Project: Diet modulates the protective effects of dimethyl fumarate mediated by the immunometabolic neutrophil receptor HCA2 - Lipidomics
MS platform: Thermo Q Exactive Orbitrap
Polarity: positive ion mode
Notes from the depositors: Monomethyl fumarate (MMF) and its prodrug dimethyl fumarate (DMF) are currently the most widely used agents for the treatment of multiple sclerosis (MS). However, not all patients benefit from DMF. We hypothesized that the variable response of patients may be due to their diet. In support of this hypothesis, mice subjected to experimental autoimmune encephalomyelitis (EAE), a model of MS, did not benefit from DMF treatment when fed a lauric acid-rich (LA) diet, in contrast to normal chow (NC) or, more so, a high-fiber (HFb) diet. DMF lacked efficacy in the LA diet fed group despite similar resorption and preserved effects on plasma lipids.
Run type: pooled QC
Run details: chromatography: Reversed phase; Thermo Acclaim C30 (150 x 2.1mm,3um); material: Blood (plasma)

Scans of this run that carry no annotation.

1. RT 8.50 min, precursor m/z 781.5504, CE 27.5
86.097 57
184.074 999
185.077 110
212.105 152

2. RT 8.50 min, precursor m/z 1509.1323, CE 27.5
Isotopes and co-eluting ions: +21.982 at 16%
184.074 999

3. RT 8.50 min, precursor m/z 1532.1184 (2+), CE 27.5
542.492 858
543.496 442
623.507 73
645.488 691
646.490 370
666.485 999
667.488 563
725.560 650
726.563 409
769.480 407
770.483 313
828.554 390
829.555 283

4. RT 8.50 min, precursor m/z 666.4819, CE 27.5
87.064 259
91.948 594
91.953 999
121.115 291
166.184 272
275.294 315
340.771 320
536.085 332
542.492 940

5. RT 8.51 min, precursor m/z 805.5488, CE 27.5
86.097 59
91.949 49
184.074 999

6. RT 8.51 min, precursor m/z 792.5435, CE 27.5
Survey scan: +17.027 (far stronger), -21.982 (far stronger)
86.097 216
91.954 143
146.983 361
184.074 999
185.078 66
213.050 56
477.708 75
609.481 160
735.954 63

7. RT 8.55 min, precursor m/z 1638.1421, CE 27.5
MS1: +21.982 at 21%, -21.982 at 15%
184.074 999

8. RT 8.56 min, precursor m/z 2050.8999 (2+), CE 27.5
513.239 42
539.180 45
623.505 105
645.488 999
646.490 263
671.505 327
672.512 72
769.480 655
770.484 187
771.490 61
795.502 189
796.502 69
820.187 44
828.556 707
829.553 182
854.571 167
855.568 61
1037.048 45
1039.435 45
1198.668 50
1266.048 47
1783.154 56
1883.884 47
3287.022 53
3596.961 51

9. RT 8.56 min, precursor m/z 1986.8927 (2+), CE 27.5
441.237 41
542.492 334
543.498 87
550.524 41
623.505 74
645.488 999
646.490 386
647.496 63
666.484 406
667.490 139
725.560 317
726.566 121
769.481 640
770.483 200
771.486 59
828.555 808
829.560 297
830.559 74
1435.177 50
1838.552 52
2838.135 54

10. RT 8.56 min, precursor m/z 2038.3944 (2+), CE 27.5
461.730 49
543.497 50
623.508 121
645.488 999
645.589 68
646.491 431
647.500 90
666.491 88
671.507 86
725.566 68
769.479 635
769.595 51
770.484 275
799.895 45
828.555 735
829.557 266
830.566 74
854.575 85
1146.608 50
1888.834 55
2335.398 52
2974.401 63

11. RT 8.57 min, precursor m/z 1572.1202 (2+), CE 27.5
234.627 97
273.766 111
346.892 107
393.364 141
542.494 460
543.496 188
595.672 190
623.497 169
645.487 999
646.489 293
651.340 147
666.486 592
725.554 279
726.556 264
769.479 644
770.486 256
806.572 268
828.554 610
829.555 285
1738.288 204

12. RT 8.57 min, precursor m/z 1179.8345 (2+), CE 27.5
198.090 45
507.833 55
542.492 741
543.497 157
553.926 42
623.501 71
645.488 999
646.491 320
666.486 713
667.493 167
693.305 42
725.559 308
726.558 59
738.789 44
769.481 469
770.490 126
828.554 478
829.559 143
864.028 47
1524.036 48
1598.969 68
2232.519 49

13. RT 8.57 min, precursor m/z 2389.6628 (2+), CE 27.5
448.879 162
461.677 153
529.516 144
645.485 884
646.487 233
666.488 216
671.509 210
725.560 260
769.477 774
770.478 276
828.548 999
829.551 192

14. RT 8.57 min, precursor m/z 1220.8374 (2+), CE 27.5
184.074 638
192.881 156
240.333 161
317.015 190
346.266 198
390.125 200
435.293 211
451.721 215
478.330 205
507.827 460
645.486 999
646.491 335
655.898 237
666.485 233
769.476 403
793.339 268
828.549 379

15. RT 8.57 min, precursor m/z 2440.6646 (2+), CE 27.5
645.487 977
646.496 376
666.493 228
671.505 238
725.567 244
769.476 999
770.490 166
825.088 140
828.554 985
829.562 346
926.480 153
971.930 179
1135.557 164
2474.977 175
3761.234 209

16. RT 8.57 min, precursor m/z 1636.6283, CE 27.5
146.982 479
184.074 562
198.090 74
550.334 76
621.491 68
623.502 126
624.513 103
625.517 52
645.488 976
646.491 999
647.496 495
671.505 134
769.483 260
770.484 311
771.484 155
795.501 41
828.551 181
829.559 176
830.556 135

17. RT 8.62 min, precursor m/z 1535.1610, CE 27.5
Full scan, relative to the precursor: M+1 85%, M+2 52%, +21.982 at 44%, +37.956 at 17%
125.000 51
146.982 88
184.074 999
645.489 86
646.490 69

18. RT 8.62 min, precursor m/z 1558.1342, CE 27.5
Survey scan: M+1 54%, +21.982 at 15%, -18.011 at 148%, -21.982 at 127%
115.090 56
126.447 52
136.976 49
146.982 383
154.974 55
180.968 65
184.074 225
185.464 80
198.090 85
315.020 93
458.777 84
516.836 90
542.492 999
543.495 566
577.567 331
666.485 833
667.487 440
671.501 449
672.509 382
701.561 271
725.557 246
726.563 123
795.503 175
796.504 132

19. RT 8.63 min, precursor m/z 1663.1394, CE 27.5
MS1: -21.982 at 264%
146.981 608
174.226 102
184.074 788
198.089 217
201.311 132
307.200 163
314.235 124
372.218 144
539.379 157
645.485 785
646.490 758
647.501 660
671.501 985
672.508 999
673.512 631
769.485 248
770.482 318
796.498 289
854.577 236
855.578 255
856.583 173

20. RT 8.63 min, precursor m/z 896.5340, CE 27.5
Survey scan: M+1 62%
86.097 290
91.950 179
146.982 391
441.237 54
513.241 70
623.504 125
645.487 999
769.484 336
828.546 133
862.274 42

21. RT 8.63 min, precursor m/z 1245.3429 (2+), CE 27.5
190.237 50
203.966 52
290.066 58
577.569 106
623.505 79
625.520 80
645.487 999
646.492 491
647.496 170
649.370 86
649.522 87
671.505 641
672.507 392
673.515 97
701.553 135
702.565 92
769.486 371
770.479 306
795.499 263
796.488 92
828.552 390
829.560 172
854.568 137
855.571 141
1111.620 85
1398.665 88

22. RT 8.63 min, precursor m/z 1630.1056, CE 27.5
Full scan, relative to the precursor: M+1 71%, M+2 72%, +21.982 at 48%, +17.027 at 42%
146.982 113
184.074 999
283.555 40
321.836 43
351.220 44
645.491 142
671.500 79
672.508 87
701.561 57
727.362 61
969.087 60

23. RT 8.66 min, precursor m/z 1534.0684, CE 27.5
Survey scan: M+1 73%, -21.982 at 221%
132.896 120
146.982 978
150.037 112
184.074 682
202.941 127
288.198 121
398.974 136
523.471 191
542.488 219
543.499 217
545.455 405
577.559 264
623.502 159
645.488 999
669.444 371
701.554 169
728.520 252
740.252 124
769.476 413
782.170 129
828.552 318
1004.555 158

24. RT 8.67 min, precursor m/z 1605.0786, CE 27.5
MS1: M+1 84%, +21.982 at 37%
146.982 129
147.956 40
166.605 40
166.721 42
184.074 999
185.078 100
224.254 45
308.724 48
340.678 54
367.761 56
376.111 57
398.963 57
577.571 86
578.564 69
645.489 129
1255.230 82

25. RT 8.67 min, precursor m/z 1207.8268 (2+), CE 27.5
174.930 95
203.671 102
307.820 120
451.710 154
549.490 178
571.472 488
577.568 168
645.485 724
646.498 311
671.504 999
672.508 549
695.472 350
701.563 317
754.543 411
769.483 309
795.501 363
796.502 249
828.564 245
854.574 425
966.611 191

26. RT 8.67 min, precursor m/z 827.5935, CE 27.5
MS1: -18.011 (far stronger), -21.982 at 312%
86.097 108
91.952 97
146.983 55
184.074 999
185.078 93
644.540 113

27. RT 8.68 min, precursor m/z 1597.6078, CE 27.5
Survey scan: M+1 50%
146.982 473
160.201 118
184.074 999
215.379 124
293.757 139
323.800 157
444.949 167
577.561 274
611.685 169
624.553 189
645.492 589
671.506 289
701.550 233
769.484 429
1201.144 220

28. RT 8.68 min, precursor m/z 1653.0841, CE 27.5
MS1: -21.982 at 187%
146.981 568
170.842 217
184.073 394
186.471 278
208.814 267
244.344 294
249.959 311
576.274 373
645.492 918
671.508 999
1204.639 520

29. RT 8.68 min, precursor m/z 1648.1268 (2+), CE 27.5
315.399 152
419.720 168
645.486 999
671.506 636
701.556 348
702.566 240
769.478 549
795.494 480
828.557 372
829.565 270
854.573 367
1297.566 216
1402.827 212
2284.299 264
2503.250 272

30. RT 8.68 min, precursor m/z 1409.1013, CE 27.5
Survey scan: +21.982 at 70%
184.074 999
256.031 88
280.846 89
297.294 75
549.493 82
636.971 88
772.669 79
999.683 102
1021.623 89

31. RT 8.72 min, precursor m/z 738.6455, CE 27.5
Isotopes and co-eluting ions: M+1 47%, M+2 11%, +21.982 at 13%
184.074 999

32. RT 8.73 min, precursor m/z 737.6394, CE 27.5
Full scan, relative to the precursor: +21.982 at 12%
184.074 999

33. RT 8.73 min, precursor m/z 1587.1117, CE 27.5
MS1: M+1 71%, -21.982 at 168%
146.982 816
184.074 573
198.090 102
258.264 82
273.637 86
418.161 86
463.556 98
549.491 215
571.471 481
572.475 392
621.489 120
649.516 97
650.528 141
671.502 999
672.506 651
695.467 460
696.466 194
701.561 104
707.596 103
754.543 430
755.546 147
795.500 283
796.504 250
843.092 102
854.575 178
855.581 173
923.728 112
953.407 101

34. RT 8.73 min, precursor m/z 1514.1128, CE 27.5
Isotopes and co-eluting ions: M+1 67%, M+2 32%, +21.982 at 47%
184.074 999

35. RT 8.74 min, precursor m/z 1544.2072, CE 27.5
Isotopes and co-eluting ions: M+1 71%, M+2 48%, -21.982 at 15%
146.981 104
184.074 999
571.472 70
577.565 69
578.571 85
621.491 49
622.496 46
695.466 63
701.559 69
702.563 86
754.544 44
760.641 42

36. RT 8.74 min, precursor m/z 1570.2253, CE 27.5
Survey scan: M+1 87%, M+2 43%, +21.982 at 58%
146.982 119
184.074 999
512.607 44
571.469 60
577.564 58
578.559 56
621.487 53
702.429 41
754.539 58
948.700 50
969.585 47
1194.572 46

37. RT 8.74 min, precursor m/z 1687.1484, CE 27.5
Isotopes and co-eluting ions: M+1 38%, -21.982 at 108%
146.982 438
151.860 244
184.073 549
227.247 346
234.215 292
363.304 389
367.094 361
403.955 373
534.331 446
662.088 461
668.815 459
671.503 999
800.127 498
802.944 486
1298.506 598
1356.996 535

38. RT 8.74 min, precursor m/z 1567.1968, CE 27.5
146.982 57
184.074 999
185.078 152
577.562 99
645.487 44
701.564 60

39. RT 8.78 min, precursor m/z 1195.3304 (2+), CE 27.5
313.274 40
599.505 78
621.487 999
622.491 327
745.480 435
746.486 135
804.554 457
805.557 157

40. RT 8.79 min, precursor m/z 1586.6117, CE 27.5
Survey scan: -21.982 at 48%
146.982 205
198.090 46
313.275 59
599.505 93
621.488 999
622.491 139
745.480 368
746.481 52
804.554 269
805.556 51

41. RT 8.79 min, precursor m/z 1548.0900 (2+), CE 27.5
236.030 112
621.490 378
745.483 270
782.569 662
783.572 999
784.579 578
804.560 243
1462.078 178
1533.105 150
1942.055 157

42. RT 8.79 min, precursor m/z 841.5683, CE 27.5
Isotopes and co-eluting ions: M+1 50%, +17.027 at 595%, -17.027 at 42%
63.893 88
91.952 999
111.858 104
128.833 113
184.074 220
352.159 101

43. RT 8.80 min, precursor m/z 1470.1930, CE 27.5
168.936 71
184.074 999
185.077 100
259.006 56
420.252 62
710.790 66
849.023 66

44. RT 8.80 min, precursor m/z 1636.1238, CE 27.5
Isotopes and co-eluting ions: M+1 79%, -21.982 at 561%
123.682 287
127.671 278
130.531 274
184.075 654
227.277 376
379.156 525
381.935 485
414.455 516
621.495 999
656.461 613
656.570 749
671.509 814
778.589 556

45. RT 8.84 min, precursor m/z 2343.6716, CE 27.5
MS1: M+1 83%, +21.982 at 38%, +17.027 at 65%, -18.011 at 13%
184.074 704
198.090 110
549.496 48
569.530 43
571.469 57
594.748 42
599.508 72
621.488 999
621.585 54
622.492 275
695.467 63
745.482 441
746.491 115
754.554 44
804.556 402
805.562 131
1827.403 47

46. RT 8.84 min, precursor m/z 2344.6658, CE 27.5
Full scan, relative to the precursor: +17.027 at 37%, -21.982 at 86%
184.074 486
198.090 120
313.274 55
571.473 105
572.476 58
599.505 47
621.487 999
622.492 424
623.493 80
695.461 47
745.483 424
746.483 199
747.496 52
754.540 80
782.577 42
804.554 495
805.556 217
806.554 46

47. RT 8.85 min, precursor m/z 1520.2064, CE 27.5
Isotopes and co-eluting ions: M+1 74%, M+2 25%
184.074 999

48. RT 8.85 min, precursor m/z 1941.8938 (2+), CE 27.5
350.817 69
599.501 136
621.488 999
622.495 278
695.459 118
732.562 154
745.482 661
746.490 235
754.542 179
755.543 135
782.569 411
804.555 940
805.560 380
1586.097 101
2589.042 100

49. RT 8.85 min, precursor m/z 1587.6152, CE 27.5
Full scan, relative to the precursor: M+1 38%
146.982 335
184.074 391
198.090 67
313.274 57
599.506 79
600.513 70
621.487 999
622.491 735
623.493 70
745.480 313
746.484 251
804.556 213
805.557 214

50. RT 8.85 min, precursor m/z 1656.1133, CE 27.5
124.687 52
127.476 58
134.164 57
147.157 54
162.867 54
169.559 72
184.074 999
185.077 138
435.080 88
504.577 90
507.556 122
507.626 95
628.511 102
818.442 139
1361.557 114

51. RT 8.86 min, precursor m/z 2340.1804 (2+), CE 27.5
378.898 123
391.219 135
414.112 136
621.489 362
622.493 290
712.931 157
745.482 207
782.571 999
783.579 404
784.580 152
804.550 317
805.552 184
808.598 162
872.516 176
1192.316 175
1275.061 165
1565.143 233
